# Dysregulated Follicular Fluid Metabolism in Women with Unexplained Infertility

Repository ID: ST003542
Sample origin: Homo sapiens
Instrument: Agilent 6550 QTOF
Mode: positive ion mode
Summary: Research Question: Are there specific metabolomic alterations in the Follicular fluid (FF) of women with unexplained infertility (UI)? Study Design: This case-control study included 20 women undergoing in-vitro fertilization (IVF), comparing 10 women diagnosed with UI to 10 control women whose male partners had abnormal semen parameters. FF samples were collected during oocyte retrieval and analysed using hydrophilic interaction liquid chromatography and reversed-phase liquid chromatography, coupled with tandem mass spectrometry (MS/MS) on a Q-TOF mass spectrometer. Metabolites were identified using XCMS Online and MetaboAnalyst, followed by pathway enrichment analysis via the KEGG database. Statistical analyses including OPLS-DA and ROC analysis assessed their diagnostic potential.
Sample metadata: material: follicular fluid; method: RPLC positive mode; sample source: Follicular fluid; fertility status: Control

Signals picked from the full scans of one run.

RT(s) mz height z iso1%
94 172.1301 1.5e3 - -
94 296.1316 1.4e3 - -
94 155.0779 1.3e3 - -
94 180.0635 1.3e3 - -
94 171.0172 1.2e3 - -
94 145.0819 1.1e3 - -
94 179.0403 1.0e3 - -
94 327.1131 9.6e2 - -
94 318.0491 8.0e2 - -
94 147.0218 7.7e2 - -
98 364.0544 8.3e3 1 20
98 336.0603 7.5e3 1 17
98 201.0698 7.0e3 - -
98 169.0939 6.2e3 - -
98 137.0680 5.2e3 - -
98 116.1053 3.6e3 - -
98 172.0557 2.8e3 - -
98 157.0961 2.2e3 - -
98 211.0160 1.5e3 - -
98 145.0787 1.4e3 - -
98 235.1159 1.4e3 - -
98 217.1661 1.1e3 - -
98 219.0217 8.0e2 - -
98 359.0471 6.2e2 - -
102 119.0263 4.4e3 - -
102 442.0967 4.3e3 1 24
102 279.1872 2.8e3 - -
102 114.0144 1.4e3 - -
102 146.9926 9.2e2 - -
106 159.1533 2.9e3 - -
106 209.1228 2.2e3 - -
106 263.1675 1.3e3 - -
106 128.0568 1.3e3 - -
106 112.9763 1.2e3 - -
106 200.0343 7.2e2 - -
106 190.1404 6.4e2 - -
106 173.0090 6.2e2 - -
110 156.0384 3.5e3 - -
110 246.1774 2.9e3 - -
110 187.0029 1.1e3 - -
110 237.0299 8.5e2 - -
110 156.9751 5.4e2 - -
113 231.1018 1.0e3 - -
113 304.2181 9.9e2 - -
113 189.0177 8.4e2 - -
118 184.0709 3.5e3 - -
118 216.1304 1.4e3 - -
118 221.0158 1.0e3 - -
118 196.0600 8.7e2 - -
118 419.2691 7.0e2 - -
121 280.0879 9.0e3 1 10
121 173.0480 1.3e3 - -
121 206.9839 1.3e3 - -
121 202.0453 1.2e3 - -
121 342.0517 9.0e2 - -
121 119.5660 8.9e2 - -
125 188.1250 9.7e3 - -
125 170.1152 2.0e3 - -
125 157.0694 2.0e3 - -
125 124.1105 1.1e3 - -
125 238.0294 8.1e2 - -
125 113.0221 6.4e2 - -
129 142.1202 1.1e4 - -
129 190.0693 8.7e3 - -
129 159.1472 3.3e3 - -
129 252.1402 2.5e3 - -
129 349.1917 2.3e3 - -
129 145.1311 2.2e3 - -
129 126.1259 2.0e3 - -
129 172.0026 1.3e3 - -
129 352.1599 1.1e3 - -
129 198.0918 8.0e2 - -
129 209.0745 7.9e2 - -
129 230.0773 7.6e2 - -
129 351.2035 7.1e2 - -
129 141.1364 6.9e2 - -
129 173.1635 6.8e2 - -
129 369.3466 5.8e2 - -
133 113.1055 1.2e4 1 8
133 177.0667 8.3e3 1 11
133 135.0488 2.8e3 - -
133 123.0421 2.1e3 - -
133 146.0248 2.1e3 - -
133 192.0280 2.0e3 - -
133 313.1579 1.9e3 - -
133 255.0440 1.7e3 - -
133 123.0521 1.7e3 - -
133 176.1243 1.5e3 - -
133 183.0944 1.4e3 - -
133 170.0882 1.2e3 - -
133 189.9685 1.1e3 - -
133 354.1638 9.7e2 - -
133 208.9528 8.1e2 - -
133 110.0956 7.9e2 - -
133 192.1562 7.9e2 - -
133 293.1657 7.4e2 - -
133 291.1170 7.3e2 - -
133 238.1025 7.3e2 - -
133 276.9756 7.0e2 - -
133 203.1045 5.8e2 - -
133 255.1531 5.6e2 - -
133 239.9701 5.5e2 - -
133 243.1171 5.5e2 - -
133 257.0963 5.2e2 - -
133 101.0171 5.1e2 - -
137 189.1567 1.4e4 1 10
137 187.0905 1.1e4 - -
137 245.1250 8.9e3 1 23
137 108.0430 7.0e3 - -
137 186.0578 6.7e3 - -
137 194.1142 6.6e3 - -
137 174.1459 6.4e3 - -
137 143.0785 5.8e3 - -
137 187.0603 4.0e3 - -
137 453.1379 2.9e3 1 26
137 290.1557 2.7e3 - -
137 229.1378 2.5e3 - -
137 329.1527 2.1e3 - -
137 292.1619 2.0e3 - -
137 149.0674 1.9e3 - -
137 127.0837 1.4e3 - -
137 286.1244 1.3e3 - -
137 269.1327 1.3e3 - -
137 180.1001 8.6e2 - -
137 284.2904 8.2e2 - -
137 309.1261 7.5e2 - -
137 185.1249 6.9e2 - -
137 178.0306 6.9e2 - -
137 285.1270 6.8e2 - -
137 251.0965 5.9e2 - -
137 295.1487 5.8e2 - -
137 159.0420 5.8e2 - -
141 146.0785 6.3e3 - -
141 175.0412 5.7e3 - -
141 362.1663 1.6e3 - -
141 114.9823 1.6e3 - -
141 151.0835 1.6e3 - -
141 199.1389 1.5e3 - -
141 161.0366 1.4e3 - -
141 249.0533 1.4e3 - -
141 217.1545 1.3e3 - -
141 120.0513 1.1e3 - -
141 271.1516 1.0e3 - -
141 278.1458 8.9e2 - -
141 345.1263 7.0e2 - -
141 169.0490 6.2e2 - -
141 530.0969 6.0e2 - -
141 208.9815 5.5e2 - -
145 194.0784 7.9e3 - -
145 168.0628 4.7e3 - -
145 144.0632 4.2e3 - -
145 158.0796 2.9e3 - -
145 254.1467 2.6e3 - -
145 137.0599 1.7e3 - -
145 150.0881 1.4e3 - -
145 126.0982 1.4e3 - -
145 124.0784 1.3e3 - -
145 155.0683 1.2e3 - -
145 216.1207 1.0e3 - -
145 126.0541 1.0e3 - -
145 311.1427 8.6e2 - -
145 161.0679 8.4e2 - -
145 244.1104 7.3e2 - -
145 265.1045 6.4e2 - -
145 208.1311 4.6e2 - -
149 145.0472 1.3e4 - -
149 218.1715 4.9e3 1 17
149 154.0826 2.4e3 - -
149 236.0639 2.0e3 - -
149 256.1115 1.9e3 - -
149 226.1018 1.7e3 - -
149 151.0791 1.4e3 - -
149 209.1185 1.2e3 - -
149 100.0214 9.2e2 - -
149 255.1159 9.0e2 - -
149 106.0644 7.4e2 - -
149 191.1027 7.2e2 - -
149 214.1409 6.9e2 - -
149 178.0826 6.5e2 - -
149 251.0492 6.5e2 - -
149 297.1285 6.2e2 - -
149 418.0623 6.1e2 - -
149 307.1111 6.1e2 - -
149 164.1079 5.9e2 - -
149 140.1063 5.8e2 - -
149 341.1534 4.8e2 - -
152 152.1154 3.5e3 - -
152 233.0755 1.6e3 - -
152 333.2698 1.5e3 - -
152 134.0578 1.4e3 - -
152 253.1369 1.2e3 - -
152 115.0839 1.2e3 - -
152 100.1105 1.0e3 - -
152 210.1110 7.9e2 - -
152 207.1001 7.8e2 - -
152 323.0907 6.1e2 - -
152 168.1033 6.1e2 - -
152 276.1756 5.6e2 - -
156 215.1339 1.8e3 - -
156 396.0804 1.7e3 - -
